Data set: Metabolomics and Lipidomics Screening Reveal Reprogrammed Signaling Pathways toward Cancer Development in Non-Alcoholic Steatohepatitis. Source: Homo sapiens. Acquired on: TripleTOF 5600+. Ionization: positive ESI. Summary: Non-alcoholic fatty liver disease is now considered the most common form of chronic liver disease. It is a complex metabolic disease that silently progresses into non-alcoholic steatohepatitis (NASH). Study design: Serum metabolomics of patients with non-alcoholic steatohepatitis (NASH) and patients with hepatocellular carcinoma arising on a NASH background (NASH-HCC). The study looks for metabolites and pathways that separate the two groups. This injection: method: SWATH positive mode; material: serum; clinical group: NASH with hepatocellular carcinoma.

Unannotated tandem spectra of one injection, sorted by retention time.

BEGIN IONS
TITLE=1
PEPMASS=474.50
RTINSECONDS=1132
195.065 32
241.072 100
297.134 84
341.020 43
371.206 91
419.313 28
429.088 31
445.118 67
445.284 87
447.344 32
461.313 44
463.334 44
465.251 44
467.263 98
END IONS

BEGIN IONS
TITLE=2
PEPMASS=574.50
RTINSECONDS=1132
375.324 41
517.380 36
521.176 41
553.319 45
554.366 37
555.368 46
559.372 35
561.326 49
563.341 43
565.346 73
569.322 56
569.427 36
570.322 34
571.335 100
END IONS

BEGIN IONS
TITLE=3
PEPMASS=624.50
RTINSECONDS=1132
221.083 15
281.051 16
355.073 61
356.072 26
603.396 14
605.367 19
610.186 100
611.190 47
612.178 49
613.190 23
616.182 16
619.384 64
620.401 50
621.422 20
END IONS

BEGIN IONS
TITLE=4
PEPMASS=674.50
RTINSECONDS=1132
429.088 69
430.085 28
647.433 32
652.461 30
654.432 40
657.333 30
659.386 45
661.417 36
663.420 35
664.455 100
665.474 46
667.353 29
667.450 31
672.450 31
END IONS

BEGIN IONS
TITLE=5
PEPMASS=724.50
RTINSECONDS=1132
701.344 58
702.393 33
705.352 37
705.526 34
706.398 44
707.426 39
708.504 50
709.402 31
709.478 50
713.506 33
716.475 30
719.398 100
720.388 48
721.404 47
END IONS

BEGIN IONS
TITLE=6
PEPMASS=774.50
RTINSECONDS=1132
421.237 52
437.212 36
752.526 50
753.446 35
758.224 86
759.217 60
759.431 48
760.216 62
761.225 34
761.405 46
762.511 34
763.432 100
764.438 49
764.551 38
END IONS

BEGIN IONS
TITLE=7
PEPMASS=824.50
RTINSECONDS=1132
421.240 38
437.205 100
801.930 43
803.552 45
807.450 83
812.497 40
813.377 84
813.469 39
815.390 52
817.464 56
818.436 43
820.585 45
821.549 44
822.495 47
END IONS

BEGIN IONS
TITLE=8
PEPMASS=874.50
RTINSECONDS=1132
421.229 46
437.204 68
483.240 46
676.416 44
732.370 53
851.491 53
852.358 55
852.496 75
853.480 49
855.561 61
858.558 49
862.603 100
864.460 57
869.473 55
END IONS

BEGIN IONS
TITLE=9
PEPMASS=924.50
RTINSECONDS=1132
692.368 61
696.365 37
902.445 39
906.273 39
906.400 34
906.522 39
908.822 45
909.650 52
910.551 34
913.411 49
918.604 38
919.526 36
922.009 100
922.631 36
END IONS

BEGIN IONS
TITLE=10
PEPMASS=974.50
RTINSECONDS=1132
692.386 56
694.356 60
910.218 65
951.059 99
954.472 83
955.495 67
956.152 83
958.197 100
960.559 63
960.612 83
962.214 58
962.420 66
966.652 67
968.435 58
END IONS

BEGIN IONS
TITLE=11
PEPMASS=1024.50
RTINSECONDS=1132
519.162 52
1003.391 48
1003.606 82
1006.531 75
1007.482 44
1008.232 52
1009.530 100
1011.612 41
1012.632 52
1015.560 82
1015.645 41
1016.329 48
1016.522 41
1021.547 41
END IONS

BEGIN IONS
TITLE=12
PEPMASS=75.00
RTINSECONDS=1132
53.001 14
53.039 6
56.047 5
59.049 100
60.047 8
60.078 8
61.029 10
65.037 4
69.044 26
70.064 9
72.081 9
73.063 4
END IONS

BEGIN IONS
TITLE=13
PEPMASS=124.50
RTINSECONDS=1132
58.066 44
59.050 55
59.072 26
65.039 36
73.066 21
77.039 22
79.054 15
91.057 17
93.060 19
107.074 16
108.081 14
114.094 16
118.088 100
121.029 30
END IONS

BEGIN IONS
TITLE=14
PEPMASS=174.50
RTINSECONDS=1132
65.038 20
73.063 21
91.053 16
107.048 25
121.030 17
129.069 18
135.043 33
135.106 21
149.024 58
158.097 18
158.154 100
159.160 17
162.114 18
163.129 20
END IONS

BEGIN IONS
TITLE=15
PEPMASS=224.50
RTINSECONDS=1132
77.040 19
129.067 26
131.088 17
145.102 22
149.023 85
159.062 31
177.127 20
205.159 100
206.162 24
207.172 23
217.107 23
219.175 20
220.183 28
222.115 17
END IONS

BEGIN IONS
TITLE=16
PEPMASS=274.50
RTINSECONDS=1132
149.024 100
150.028 13
201.049 4
205.087 7
251.200 4
256.300 9
270.314 6
END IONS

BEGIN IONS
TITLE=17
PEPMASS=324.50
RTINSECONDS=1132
91.055 23
105.035 25
112.897 20
147.082 49
163.077 100
240.268 19
279.237 15
295.228 16
303.235 16
304.304 68
305.307 16
307.250 17
313.238 19
317.121 18
END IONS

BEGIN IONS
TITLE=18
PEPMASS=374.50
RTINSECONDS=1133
105.035 15
149.024 25
163.076 100
164.080 18
199.073 49
299.162 78
300.167 10
305.249 16
329.247 19
347.257 18
351.197 10
355.070 10
355.281 14
365.138 25
END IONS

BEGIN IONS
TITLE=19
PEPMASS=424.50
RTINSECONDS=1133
241.072 31
353.248 29
371.259 37
389.268 81
399.247 88
400.256 52
400.348 66
401.347 29
403.224 32
407.280 92
409.293 42
417.303 33
421.231 100
422.233 49
END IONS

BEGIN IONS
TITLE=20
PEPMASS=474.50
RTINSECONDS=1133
223.060 32
241.072 71
297.133 63
341.017 45
371.207 88
429.089 29
443.301 29
445.121 52
445.278 34
451.288 35
461.326 36
463.334 40
465.255 38
467.262 100
END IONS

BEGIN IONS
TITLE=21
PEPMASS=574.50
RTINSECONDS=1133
517.383 30
551.379 35
553.321 48
555.358 36
560.322 36
561.324 49
562.327 36
563.333 47
564.341 31
565.345 73
567.372 32
569.324 100
570.327 40
571.338 79
END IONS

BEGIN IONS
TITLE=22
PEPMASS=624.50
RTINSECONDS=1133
221.084 17
355.072 51
356.073 23
605.368 35
606.381 18
607.365 21
610.186 100
611.188 60
611.334 18
612.183 45
619.386 74
620.387 32
621.389 35
622.409 19
END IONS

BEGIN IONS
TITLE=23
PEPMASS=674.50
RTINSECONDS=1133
341.016 34
429.087 54
431.087 34
616.178 40
653.333 38
654.449 37
655.346 47
657.337 41
662.403 34
663.407 35
664.452 100
665.465 40
669.442 59
672.422 37
END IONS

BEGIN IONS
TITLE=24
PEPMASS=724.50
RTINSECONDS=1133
703.432 30
706.372 30
707.354 34
708.467 100
709.464 34
713.419 71
714.482 33
715.435 38
716.512 38
718.319 30
719.401 76
720.402 30
720.458 39
722.410 34
END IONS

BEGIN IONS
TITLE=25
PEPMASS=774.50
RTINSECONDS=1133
184.072 26
421.231 29
437.208 37
757.396 27
758.219 64
758.575 30
759.234 58
760.220 33
760.573 26
763.435 100
765.435 34
768.496 41
769.453 25
774.492 26
END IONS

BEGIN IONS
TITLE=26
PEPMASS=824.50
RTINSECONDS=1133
399.244 41
421.238 40
437.212 55
800.522 42
804.650 34
807.457 61
807.556 37
808.434 43
809.454 45
813.365 100
814.599 34
815.542 37
817.475 69
818.501 43
END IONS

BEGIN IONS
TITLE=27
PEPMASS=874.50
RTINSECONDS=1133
421.229 45
437.204 49
850.551 40
851.439 42
851.498 39
852.482 64
858.525 44
859.530 44
860.634 41
861.511 41
862.613 100
863.600 63
865.324 39
867.481 45
END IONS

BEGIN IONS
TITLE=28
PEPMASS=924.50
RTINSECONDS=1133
900.553 38
904.517 38
906.556 33
908.582 35
909.538 38
911.551 34
916.519 35
916.657 41
916.840 45
918.599 55
919.577 35
922.012 100
922.321 37
922.633 34
END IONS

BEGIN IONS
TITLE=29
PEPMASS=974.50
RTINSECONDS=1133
696.382 55
846.217 71
902.184 66
951.535 78
952.706 48
954.508 92
956.610 100
958.156 76
958.569 70
963.617 49
966.161 55
969.403 54
970.613 81
972.606 65
END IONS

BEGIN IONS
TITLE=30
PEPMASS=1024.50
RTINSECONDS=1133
868.256 46
942.198 44
960.172 41
1001.642 58
1003.458 62
1004.156 41
1005.481 41
1007.479 41
1011.619 38
1011.877 75
1015.501 58
1016.629 100
1017.634 63
1022.636 38
END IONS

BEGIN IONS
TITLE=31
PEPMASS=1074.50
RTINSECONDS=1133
1044.740 43
1051.554 64
1051.750 64
1053.688 78
1054.527 89
1054.857 64
1056.618 43
1057.689 71
1058.815 54
1060.442 71
1061.689 57
1064.657 65
1064.834 100
1068.658 64
END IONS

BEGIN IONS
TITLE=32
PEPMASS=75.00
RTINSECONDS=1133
53.000 10
56.049 7
59.049 100
60.042 10
60.080 5
61.027 4
69.042 23
70.064 12
72.082 9
END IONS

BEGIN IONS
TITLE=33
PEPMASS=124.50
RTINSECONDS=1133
58.065 65
59.050 47
59.072 18
65.038 26
72.082 11
73.066 26
77.038 17
79.053 14
92.052 11
109.010 14
114.093 13
118.087 100
121.030 20
122.096 18
END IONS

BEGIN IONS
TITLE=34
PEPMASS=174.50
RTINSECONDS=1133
73.063 29
91.054 19
105.069 15
107.050 25
135.042 37
135.097 26
149.023 62
158.097 16
158.152 100
162.111 22
163.040 18
163.121 15
170.095 15
171.105 16
END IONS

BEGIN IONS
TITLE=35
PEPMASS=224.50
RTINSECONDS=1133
91.052 22
129.063 21
149.024 95
159.065 41
161.098 18
165.054 22
173.079 17
177.128 21
205.160 100
206.163 28
207.177 40
217.107 20
219.177 18
220.183 41
END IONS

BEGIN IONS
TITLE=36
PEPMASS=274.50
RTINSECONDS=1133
121.027 4
149.024 100
150.027 14
205.087 7
256.302 12
END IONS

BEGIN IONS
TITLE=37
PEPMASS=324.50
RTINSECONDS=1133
91.054 37
105.033 28
112.894 20
147.079 69
163.075 100
240.271 45
279.230 23
301.138 24
304.301 62
305.255 17
305.306 17
313.237 33
317.115 29
317.209 17
END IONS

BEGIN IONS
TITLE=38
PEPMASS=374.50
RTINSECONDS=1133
57.070 8
105.034 16
149.024 34
163.075 100
164.076 13
199.073 42
299.162 65
300.163 11
329.245 11
347.258 11
351.196 8
353.250 11
355.073 11
365.131 16
END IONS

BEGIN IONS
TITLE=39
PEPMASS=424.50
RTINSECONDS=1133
353.245 36
371.255 45
377.302 30
389.272 100
391.295 37
399.245 55
400.258 33
400.339 66
401.336 41
403.232 31
407.281 71
408.288 32
409.290 36
421.229 71
END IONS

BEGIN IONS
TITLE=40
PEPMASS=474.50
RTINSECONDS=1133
241.072 80
297.135 76
341.021 53
369.191 33
371.206 88
429.090 38
445.121 49
445.332 48
457.305 32
459.306 53
463.338 33
465.250 30
465.359 32
467.265 100
END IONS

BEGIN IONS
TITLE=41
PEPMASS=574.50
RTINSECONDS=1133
553.340 48
554.394 29
558.372 33
559.259 47
559.382 32
561.314 36
562.340 40
563.331 44
564.362 34
565.267 27
565.360 44
568.385 34
569.274 34
571.341 100
END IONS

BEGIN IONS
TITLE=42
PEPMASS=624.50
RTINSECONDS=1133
221.082 26
281.046 14
355.069 63
356.070 17
603.403 18
607.367 15
610.183 100
611.181 68
612.182 38
613.172 27
616.174 17
618.413 19
619.378 68
620.396 38
END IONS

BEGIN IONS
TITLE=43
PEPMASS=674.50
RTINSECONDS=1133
341.017 43
429.086 59
651.419 49
652.445 72
654.422 77
656.473 49
657.366 100
658.372 47
660.411 48
663.421 51
664.450 97
665.422 85
666.449 43
667.408 51
END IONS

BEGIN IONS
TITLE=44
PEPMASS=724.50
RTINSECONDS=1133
227.203 43
705.362 41
707.424 59
708.462 72
710.314 49
712.466 58
713.354 47
714.410 43
716.398 45
717.325 43
719.386 100
720.407 64
721.392 53
722.407 47
END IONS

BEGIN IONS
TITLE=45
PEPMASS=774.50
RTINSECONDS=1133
281.051 42
421.235 53
437.208 80
503.117 31
752.526 35
753.433 45
758.227 93
759.225 100
760.223 32
760.620 35
761.224 40
763.426 75
765.428 35
768.466 65
END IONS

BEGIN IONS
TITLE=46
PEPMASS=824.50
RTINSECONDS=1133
421.230 29
437.213 65
804.536 36
807.444 73
807.522 27
809.485 49
811.397 37
811.513 39
813.364 100
814.376 39
814.520 38
817.449 73
820.572 31
821.548 41
END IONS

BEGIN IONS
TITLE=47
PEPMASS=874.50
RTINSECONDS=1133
676.398 53
732.373 50
851.480 97
852.460 94
854.473 64
855.520 74
856.475 54
861.474 70
862.622 75
863.608 100
865.524 55
866.550 55
868.958 70
872.545 85
END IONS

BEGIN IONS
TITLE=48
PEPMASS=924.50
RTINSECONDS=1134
336.686 51
595.297 46
658.433 42
676.406 55
692.376 46
694.372 62
911.520 47
914.445 38
915.452 57
918.990 43
920.168 38
921.492 43
922.018 100
922.682 43
END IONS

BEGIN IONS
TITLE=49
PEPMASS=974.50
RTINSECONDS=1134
546.514 52
694.389 51
768.307 50
824.306 64
910.239 51
914.249 50
953.139 52
954.558 52
956.153 100
960.589 69
962.213 86
964.260 69
966.703 100
972.131 74
END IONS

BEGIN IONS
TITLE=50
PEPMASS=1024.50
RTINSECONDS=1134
946.186 46
1001.545 50
1002.675 63
1003.565 47
1007.531 60
1008.715 47
1009.496 100
1010.668 45
1011.139 40
1017.147 40
1018.654 40
1019.547 47
1022.434 48
1022.512 64
END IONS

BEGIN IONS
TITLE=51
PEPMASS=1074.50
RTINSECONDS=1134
1051.611 100
1053.499 60
1054.663 50
1055.526 60
1056.398 47
1060.312 50
1060.701 64
1061.571 40
1062.014 60
1062.552 53
1065.501 53
1070.434 33
1070.700 60
1071.470 47
END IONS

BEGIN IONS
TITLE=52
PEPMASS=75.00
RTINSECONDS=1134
53.000 9
53.037 9
58.065 8
59.049 100
60.049 8
61.026 14
65.037 6
69.043 16
70.059 8
72.046 4
END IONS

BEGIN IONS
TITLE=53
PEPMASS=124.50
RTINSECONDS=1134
58.065 71
59.048 44
59.071 15
65.038 24
72.079 20
73.064 35
77.037 13
91.054 11
108.079 14
114.090 15
118.085 100
121.028 22
121.092 12
122.096 20
END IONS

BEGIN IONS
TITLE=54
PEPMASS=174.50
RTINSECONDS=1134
58.064 24
59.049 20
73.064 31
77.038 25
91.053 25
93.062 23
102.090 21
105.033 21
135.043 27
149.022 54
157.094 22
158.094 25
158.152 100
162.112 22
END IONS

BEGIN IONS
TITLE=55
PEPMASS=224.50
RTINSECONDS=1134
91.054 15
129.066 19
145.099 15
149.022 100
159.066 42
173.081 15
177.055 22
205.159 100
206.162 16
207.168 25
217.106 24
219.173 22
220.182 29
222.118 25
END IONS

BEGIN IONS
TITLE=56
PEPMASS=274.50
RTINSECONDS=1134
57.070 5
121.027 7
149.022 100
150.025 14
201.047 5
205.085 6
256.300 13
END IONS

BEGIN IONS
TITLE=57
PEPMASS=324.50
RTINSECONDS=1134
91.054 72
105.034 20
112.896 17
147.081 44
163.076 91
240.268 100
241.274 21
279.235 20
295.232 21
301.145 18
304.300 68
307.256 22
313.237 35
317.119 22
END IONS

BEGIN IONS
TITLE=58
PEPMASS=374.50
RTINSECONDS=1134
105.030 13
149.023 35
163.076 100
199.074 40
299.164 84
329.250 24
341.265 14
343.156 13
347.258 13
351.200 22
353.244 20
365.137 31
365.267 17
371.250 19
END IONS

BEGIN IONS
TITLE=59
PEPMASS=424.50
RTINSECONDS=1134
249.187 26
353.251 29
371.259 46
389.270 100
390.267 30
391.291 24
399.246 43
400.258 28
400.344 43
403.233 22
407.278 55
408.285 26
409.289 34
421.230 56
END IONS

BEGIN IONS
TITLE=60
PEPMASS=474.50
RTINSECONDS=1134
241.073 75
297.136 61
341.021 52
369.189 37
371.208 77
429.092 53
445.117 49
445.308 73
451.290 35
459.314 49
461.324 43
463.329 44
465.252 53
467.267 100
END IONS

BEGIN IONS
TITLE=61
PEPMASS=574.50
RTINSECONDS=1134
533.384 41
553.333 55
555.276 42
557.337 43
559.395 66
561.331 79
562.323 62
563.214 47
563.324 69
564.342 53
565.351 66
569.307 78
571.337 100
572.347 59
END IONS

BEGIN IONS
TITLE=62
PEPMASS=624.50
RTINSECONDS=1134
221.086 24
355.071 83
356.074 21
603.402 26
609.359 19
609.435 25
610.185 94
611.184 74
612.184 49
613.198 21
619.381 100
620.395 41
621.391 35
622.380 20
END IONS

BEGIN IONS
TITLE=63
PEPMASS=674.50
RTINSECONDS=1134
341.025 59
429.094 58
430.089 39
651.454 40
654.426 40
657.354 47
659.387 50
661.410 65
663.399 41
664.366 52
664.455 74
665.413 100
671.378 48
674.507 75
END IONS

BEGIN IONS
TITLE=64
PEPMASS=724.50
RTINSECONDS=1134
701.364 49
703.384 48
705.463 46
707.416 100
708.485 67
709.401 63
709.491 55
711.444 46
715.445 48
716.527 96
717.382 46
719.398 66
720.405 64
721.416 43
END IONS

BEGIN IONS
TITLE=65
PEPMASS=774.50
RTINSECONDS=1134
437.213 31
752.529 58
753.460 38
753.524 33
756.520 40
757.483 48
758.218 100
759.222 61
760.218 32
760.571 37
761.211 34
762.581 33
763.424 39
772.463 40
END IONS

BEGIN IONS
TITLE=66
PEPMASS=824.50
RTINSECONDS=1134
437.206 48
805.397 48
807.459 94
808.484 91
810.430 49
812.491 61
813.346 53
813.501 57
814.367 100
817.381 59
817.481 61
818.488 45
820.529 45
822.531 55
END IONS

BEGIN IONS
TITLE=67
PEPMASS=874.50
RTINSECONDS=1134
604.465 45
708.430 40
851.460 100
852.485 56
855.507 92
859.508 56
860.471 42
861.447 51
861.557 39
862.612 93
863.618 39
865.492 69
867.531 78
871.616 44
END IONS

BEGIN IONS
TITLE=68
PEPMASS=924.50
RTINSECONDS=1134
640.457 42
756.326 36
808.277 53
900.682 41
906.228 71
906.536 50
907.273 54
908.237 100
910.237 37
910.601 37
913.600 56
916.958 54
918.485 67
922.563 46
END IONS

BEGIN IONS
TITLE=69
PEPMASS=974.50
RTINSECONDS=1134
678.400 63
692.409 72
846.259 76
952.730 71
954.584 74
958.587 95
959.529 71
960.162 96
960.540 68
962.159 75
962.624 75
965.774 61
966.520 68
972.628 100
END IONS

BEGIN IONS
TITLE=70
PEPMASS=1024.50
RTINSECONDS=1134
942.206 40
956.134 47
1004.096 55
1004.657 48
1007.742 55
1008.646 41
1009.474 55
1010.607 100
1011.559 55
1013.484 34
1015.549 48
1017.602 55
1018.500 70
1019.568 42
END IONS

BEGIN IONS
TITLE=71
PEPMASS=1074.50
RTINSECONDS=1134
678.413 49
942.199 48
1049.372 40
1051.446 100
1052.793 33
1053.224 60
1055.299 30
1062.078 33
1062.513 57
1062.612 34
1064.653 54
1065.621 34
1066.677 34
1068.601 54
END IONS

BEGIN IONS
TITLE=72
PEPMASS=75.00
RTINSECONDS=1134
51.021 5
53.002 16
53.038 9
54.003 6
55.054 6
58.995 6
59.049 100
60.047 6
60.082 10
61.027 10
65.039 4
69.045 14
70.066 12
72.080 10
END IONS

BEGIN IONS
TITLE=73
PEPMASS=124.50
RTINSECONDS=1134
58.064 67
59.048 33
59.071 18
65.038 25
72.080 23
73.063 23
91.053 12
93.057 20
108.079 14
113.100 14
118.085 100
119.088 12
121.029 23
122.094 18
END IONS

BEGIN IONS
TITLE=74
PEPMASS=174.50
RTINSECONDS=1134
73.065 26
77.038 20
79.055 16
93.067 16
105.035 19
131.086 16
135.043 31
135.106 18
149.023 64
150.025 20
156.082 16
158.154 100
162.109 23
163.123 25
END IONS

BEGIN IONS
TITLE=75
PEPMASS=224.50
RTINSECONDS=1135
93.068 23
129.067 17
149.024 100
159.067 22
165.056 19
177.056 25
179.096 17
205.161 53
206.164 20
207.174 22
215.150 19
217.115 23
219.173 19
220.183 27
END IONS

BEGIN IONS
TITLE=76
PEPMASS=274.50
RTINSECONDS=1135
57.070 5
129.054 5
149.023 100
150.026 14
205.086 8
256.301 10
END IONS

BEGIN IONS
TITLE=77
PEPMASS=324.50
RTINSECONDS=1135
58.065 17
91.055 71
112.896 22
147.080 49
163.076 48
240.269 100
241.273 16
279.227 19
301.141 14
304.300 40
305.303 20
307.231 15
313.242 43
317.122 15
END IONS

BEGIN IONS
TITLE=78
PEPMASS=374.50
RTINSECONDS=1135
105.033 15
129.056 10
149.024 39
163.075 100
164.079 10
199.073 33
299.163 49
347.255 14
349.295 11
351.193 17
351.250 11
365.138 24
365.269 11
367.214 10
END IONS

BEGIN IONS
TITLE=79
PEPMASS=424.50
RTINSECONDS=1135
249.184 26
353.246 43
371.259 47
389.270 100
390.275 27
399.246 57
400.345 65
401.342 33
403.328 26
407.275 75
409.290 40
411.260 35
419.320 26
421.231 54
END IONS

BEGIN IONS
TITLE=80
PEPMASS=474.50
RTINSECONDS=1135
241.073 77
297.134 75
341.021 64
371.205 81
429.087 55
445.122 72
445.332 45
451.293 42
457.290 41
459.317 52
461.324 58
462.321 41
463.331 49
467.263 100
END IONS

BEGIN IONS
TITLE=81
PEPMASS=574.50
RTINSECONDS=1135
550.371 34
551.366 40
553.310 58
554.345 36
555.349 55
557.361 37
559.293 46
560.384 36
561.314 79
563.333 76
565.342 53
569.310 45
569.430 38
571.348 100
END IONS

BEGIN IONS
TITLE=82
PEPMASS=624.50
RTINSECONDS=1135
355.070 51
356.074 21
603.393 20
604.422 16
605.351 32
607.359 18
609.352 16
610.186 100
611.184 72
612.181 37
613.185 20
616.175 24
619.385 72
620.380 37
END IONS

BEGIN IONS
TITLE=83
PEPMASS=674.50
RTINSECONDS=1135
227.203 48
341.022 68
429.095 89
431.083 45
575.358 54
651.388 78
652.401 64
653.230 52
654.457 60
656.453 61
659.408 51
663.408 51
664.469 100
665.377 69
END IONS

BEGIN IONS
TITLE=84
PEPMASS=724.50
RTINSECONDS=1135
227.199 36
701.378 50
703.390 47
704.547 38
705.485 64
706.345 53
707.431 36
708.507 36
710.473 52
717.517 34
719.395 100
720.412 46
721.275 42
721.403 41
END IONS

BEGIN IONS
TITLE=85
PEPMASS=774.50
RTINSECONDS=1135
429.090 50
604.458 44
752.416 35
752.505 55
756.497 41
758.222 100
758.541 41
759.220 66
759.548 48
760.230 71
763.432 98
764.486 34
769.460 37
770.470 44
END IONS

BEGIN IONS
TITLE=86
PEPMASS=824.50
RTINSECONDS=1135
437.211 54
570.526 44
803.388 52
807.453 100
809.414 44
811.481 35
813.358 100
813.536 40
814.357 74
814.487 40
815.376 44
817.458 49
821.476 42
821.528 40
END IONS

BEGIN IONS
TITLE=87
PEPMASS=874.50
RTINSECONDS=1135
483.243 48
662.436 70
851.496 44
852.519 60
853.718 48
855.515 66
856.500 66
857.366 60
860.586 44
862.606 100
863.598 42
865.607 44
871.558 60
872.402 45
END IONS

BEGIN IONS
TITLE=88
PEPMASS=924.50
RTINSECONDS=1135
870.254 44
896.187 63
900.574 57
902.552 43
906.246 100
907.254 59
908.277 50
916.432 57
917.044 71
919.514 46
920.293 55
922.015 97
922.614 44
922.994 41
END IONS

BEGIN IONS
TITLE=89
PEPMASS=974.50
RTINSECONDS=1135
916.227 58
954.711 60
957.803 60
958.193 57
959.727 60
960.148 90
961.491 57
962.177 83
962.506 73
963.652 87
965.486 100
967.470 67
969.510 74
970.200 64
END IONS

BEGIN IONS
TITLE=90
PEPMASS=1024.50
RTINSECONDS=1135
942.183 31
972.157 36
1002.097 47
1003.564 26
1005.493 55
1007.562 50
1009.932 32
1010.661 100
1013.422 21
1014.114 40
1014.559 42
1019.553 21
1022.225 21
1022.605 29
END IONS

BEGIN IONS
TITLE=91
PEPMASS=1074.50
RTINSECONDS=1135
962.124 60
1051.583 63
1053.437 80
1053.829 60
1056.664 64
1059.680 63
1060.671 71
1061.547 63
1062.539 72
1063.515 80
1064.664 72
1066.645 64
1068.699 100
1069.054 64
END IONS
